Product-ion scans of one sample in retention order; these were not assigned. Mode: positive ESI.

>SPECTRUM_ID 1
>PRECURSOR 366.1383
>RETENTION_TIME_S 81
#m/e,relative abundance
170.012,418
247.094,295
276.938,361
282.845,200
302.168,342
310.851,352
324.021,295
324.182,447
339.199,238
349.132,266
362.891,266
366.141,999

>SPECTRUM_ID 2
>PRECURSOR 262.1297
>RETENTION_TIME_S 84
#m/e,relative abundance
76.081,803
151.004,744
189.865,392
219.933,411
226.930,979
228.288,921
239.948,999
247.135,646
259.059,881

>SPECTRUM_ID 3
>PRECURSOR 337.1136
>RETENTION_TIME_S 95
#m/e,relative abundance
201.083,830
228.893,643
234.955,999
240.982,102
268.198,813
291.205,102

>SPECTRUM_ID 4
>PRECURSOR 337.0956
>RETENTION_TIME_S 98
#m/e,relative abundance
155.078,830
166.913,415
183.097,678
188.859,773
222.981,113
244.940,886
244.993,830
255.980,302
265.236,302
273.080,810
273.106,735
291.099,603
295.099,848
302.912,471
310.121,622
319.252,698
335.179,678
335.220,999

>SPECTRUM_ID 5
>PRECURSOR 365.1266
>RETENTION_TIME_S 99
#m/e,relative abundance
162.093,771
179.044,684
188.064,771
197.011,648
200.108,754
202.871,561
203.137,473
206.098,754
208.779,666
229.076,894
242.237,579
252.884,596
252.941,929
257.086,771
282.758,613
284.156,999
285.254,491
298.872,561
323.928,596
324.107,491
325.046,228
326.893,719
336.861,806
337.903,473
342.875,543
349.262,386
363.092,579
363.172,456

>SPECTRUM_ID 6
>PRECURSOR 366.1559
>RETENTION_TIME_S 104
#m/e,relative abundance
225.765,731
290.251,902
315.310,999
323.151,804
325.007,414
327.916,756
339.229,585

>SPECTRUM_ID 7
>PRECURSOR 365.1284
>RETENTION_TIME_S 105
#m/e,relative abundance
133.870,784
253.110,490
257.811,372
318.929,842
318.975,274
325.858,764
327.913,724
345.767,744
347.891,999
353.003,724
363.290,548

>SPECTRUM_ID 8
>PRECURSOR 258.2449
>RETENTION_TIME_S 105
#m/e,relative abundance
86.078,474
132.100,846
133.102,576
148.039,711
215.050,999
217.904,576
238.938,237
244.116,694
255.128,542

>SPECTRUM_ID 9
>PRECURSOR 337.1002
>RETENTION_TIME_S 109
#m/e,relative abundance
117.132,120
124.988,130
146.144,87
147.979,140
199.079,110
206.099,157
235.141,40
236.256,214
244.956,84
253.147,104
259.819,57
278.052,137
293.035,47
303.293,154
334.957,130
335.004,117
335.124,87
335.197,137
337.104,999

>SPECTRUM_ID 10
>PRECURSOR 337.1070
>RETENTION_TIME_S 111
#m/e,relative abundance
184.108,233
223.168,168
230.126,228
233.182,138
260.856,177
289.055,129
293.045,155
314.904,86
335.171,194
337.105,999

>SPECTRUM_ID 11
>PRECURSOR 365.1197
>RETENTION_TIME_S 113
#m/e,relative abundance
105.032,999
215.038,754
231.160,471
243.113,716
252.942,697
257.119,660
267.264,811
316.389,358
324.674,415
325.151,622
339.215,339
348.140,811
357.679,547
360.247,528
363.222,641

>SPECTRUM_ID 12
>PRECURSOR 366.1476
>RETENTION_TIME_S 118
#m/e,relative abundance
120.080,901
161.049,377
184.800,475
219.765,688
257.814,442
260.047,606
264.783,278
272.879,606
300.865,508
304.258,999
308.924,622

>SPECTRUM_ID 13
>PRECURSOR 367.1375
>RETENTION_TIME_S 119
#m/e,relative abundance
194.004,164
194.936,199
292.722,159
313.250,268
365.137,999
365.426,80

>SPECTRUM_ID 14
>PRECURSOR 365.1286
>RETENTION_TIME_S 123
#m/e,relative abundance
111.136,119
117.091,93
156.133,102
223.153,38
224.105,84
243.102,88
245.888,40
251.131,53
260.978,108
261.312,106
281.070,106
292.030,99
304.803,80
313.207,42
316.877,33
341.178,82
345.252,88
349.846,91
361.066,53
362.872,42
363.054,53
363.099,66
363.331,64
365.132,999

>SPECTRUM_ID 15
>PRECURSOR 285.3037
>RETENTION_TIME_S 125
#m/e,relative abundance
115.073,842
174.993,607
204.186,940
207.203,666
221.041,294
244.100,999
247.050,431
247.238,548
260.002,686
265.253,705
267.253,882
268.120,509
283.257,647
285.304,882

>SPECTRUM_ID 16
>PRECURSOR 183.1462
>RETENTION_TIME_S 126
#m/e,relative abundance
97.971,495
100.928,269
141.961,999
142.961,295
143.951,261
156.136,504
157.967,191
159.971,643
160.869,304
161.972,374
165.056,209
166.158,217
177.978,313
181.075,356
183.148,304

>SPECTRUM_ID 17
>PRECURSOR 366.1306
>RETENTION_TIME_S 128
#m/e,relative abundance
227.086,647
243.112,999
244.215,352
256.082,333
267.927,629
303.092,425
305.053,592
313.704,518
323.942,740
332.263,888
361.429,666

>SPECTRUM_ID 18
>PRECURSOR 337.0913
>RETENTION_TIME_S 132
#m/e,relative abundance
114.956,539
147.029,379
162.083,619
170.915,879
173.100,879
215.020,959
216.994,599
223.091,759
237.083,799
254.241,819
284.092,659
291.072,739
297.316,879
303.234,599
317.725,659
320.163,999
329.060,639
329.363,719
335.143,619

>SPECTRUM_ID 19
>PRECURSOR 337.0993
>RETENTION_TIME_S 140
#m/e,relative abundance
80.001,88
96.896,999
96.998,705
121.105,544
160.988,441
177.047,279
213.022,250
213.138,191
223.192,514
252.094,794
255.105,397
293.743,544
294.095,441
295.000,749
295.927,309
299.148,470
303.147,529
335.229,647

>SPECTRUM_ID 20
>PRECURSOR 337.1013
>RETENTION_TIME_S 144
#m/e,relative abundance
109.102,107
120.910,101
130.050,104
146.963,66
166.081,47
181.085,116
197.042,132
223.085,97
236.887,101
243.078,82
261.075,135
272.098,132
290.129,176
293.035,94
295.076,122
295.159,116
313.249,60
330.155,38
331.658,122
333.923,41
335.114,248
335.175,104
335.216,292
337.103,999

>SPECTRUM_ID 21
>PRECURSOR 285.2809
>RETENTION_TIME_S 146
#m/e,relative abundance
115.080,374
149.134,422
174.938,398
184.939,252
197.023,406
221.999,309
225.001,97
225.222,325
243.233,357
244.234,317
244.938,252
244.997,357
247.232,219
259.082,374
262.986,341
265.253,284
272.903,431
275.150,227
283.109,236
283.158,999
283.271,227

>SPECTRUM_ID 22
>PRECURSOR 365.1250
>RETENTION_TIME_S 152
#m/e,relative abundance
136.076,958
146.038,999
171.003,708
175.032,978
201.221,479
205.924,562
206.021,645
221.071,624
243.109,832
247.871,936
250.151,604
251.090,812
254.082,583
267.872,312
272.179,520
279.092,687
293.106,812
314.007,812
315.964,728
336.211,520
349.180,895
355.152,708
362.148,645

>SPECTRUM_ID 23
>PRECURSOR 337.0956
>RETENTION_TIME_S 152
#m/e,relative abundance
117.928,313
119.013,274
165.054,784
216.950,804
261.065,745
278.159,804
279.202,764
280.057,588
294.003,862
295.171,588
312.010,764
320.879,999
334.826,333
335.219,588

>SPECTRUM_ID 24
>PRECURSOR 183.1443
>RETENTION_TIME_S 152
#m/e,relative abundance
77.877,221
86.972,459
97.967,647
113.965,287
123.044,426
123.083,418
141.961,999
154.064,410
156.133,295
159.970,450
165.081,393
181.081,385
181.124,418

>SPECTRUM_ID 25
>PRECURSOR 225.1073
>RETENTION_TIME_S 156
#m/e,relative abundance
98.972,245
120.091,224
125.088,190
128.949,231
141.959,251
142.966,217
151.114,299
178.938,197
182.965,353
183.989,279
184.868,340
185.944,231
190.999,299
195.125,313
205.066,238
207.140,320
209.113,224
209.153,258
209.991,292
210.017,217
210.124,299
211.112,326
223.096,999
225.109,632

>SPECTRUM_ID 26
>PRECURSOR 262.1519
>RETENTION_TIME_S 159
#m/e,relative abundance
115.079,838
144.078,467
165.029,805
197.076,628
198.964,451
210.038,999
217.132,596
219.013,628
219.146,483
220.944,564
220.988,403
225.150,516
237.979,709
243.131,451
243.159,500
243.205,532
262.150,741

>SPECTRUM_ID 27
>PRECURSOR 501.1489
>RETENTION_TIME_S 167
#m/e,relative abundance
95.011,627
102.903,979
222.072,901
231.090,548
235.046,392
237.040,999
239.030,920
239.079,294
241.129,509
265.146,764
281.134,842
311.037,431
313.179,666
338.778,353
348.088,627
401.076,607
405.068,999
413.083,490
418.126,881
428.157,646
429.051,646
448.398,881
452.009,509
471.105,353
498.257,392
499.177,705
499.261,529

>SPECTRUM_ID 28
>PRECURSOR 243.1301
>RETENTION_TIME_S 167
#m/e,relative abundance
79.966,241
111.117,134
121.074,215
130.077,315
132.098,275
135.096,228
158.202,40
167.096,295
169.116,201
169.137,315
197.131,999
198.125,396
199.174,516
201.018,355
207.103,295
223.126,201
224.917,168
225.120,255
225.189,215
238.993,215
240.074,188
241.141,261
243.134,825

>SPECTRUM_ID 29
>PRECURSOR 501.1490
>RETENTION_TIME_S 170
#m/e,relative abundance
106.022,166
124.087,148
136.999,192
203.870,126
229.182,185
263.089,152
267.335,144
283.154,126
289.045,166
323.946,170
338.163,137
359.838,89
377.392,89
382.082,155
418.029,122
442.233,118
443.108,144
498.262,118
499.186,118
501.156,999

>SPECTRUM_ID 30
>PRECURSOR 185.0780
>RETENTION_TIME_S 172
#m/e,relative abundance
89.894,180
98.982,242
106.942,267
106.991,354
114.956,230
123.082,304
125.066,180
127.039,285
131.970,186
140.040,285
141.957,391
142.964,223
144.001,335
146.995,372
153.050,248
155.071,267
156.141,261
159.964,211
161.977,254
163.114,174
167.003,261
167.109,192
167.145,335
167.820,37
167.959,236
183.143,261
185.078,999

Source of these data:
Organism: Homo sapiens
Acquired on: maXis
Study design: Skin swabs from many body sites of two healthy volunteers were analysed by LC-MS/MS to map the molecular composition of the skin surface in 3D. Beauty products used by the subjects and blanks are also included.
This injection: method: electrospray ionization (positive), C18 reverse phase, maXis Impact; extract: ethanol-water (1:1); clinical group: healthy; material: skin swab
Title: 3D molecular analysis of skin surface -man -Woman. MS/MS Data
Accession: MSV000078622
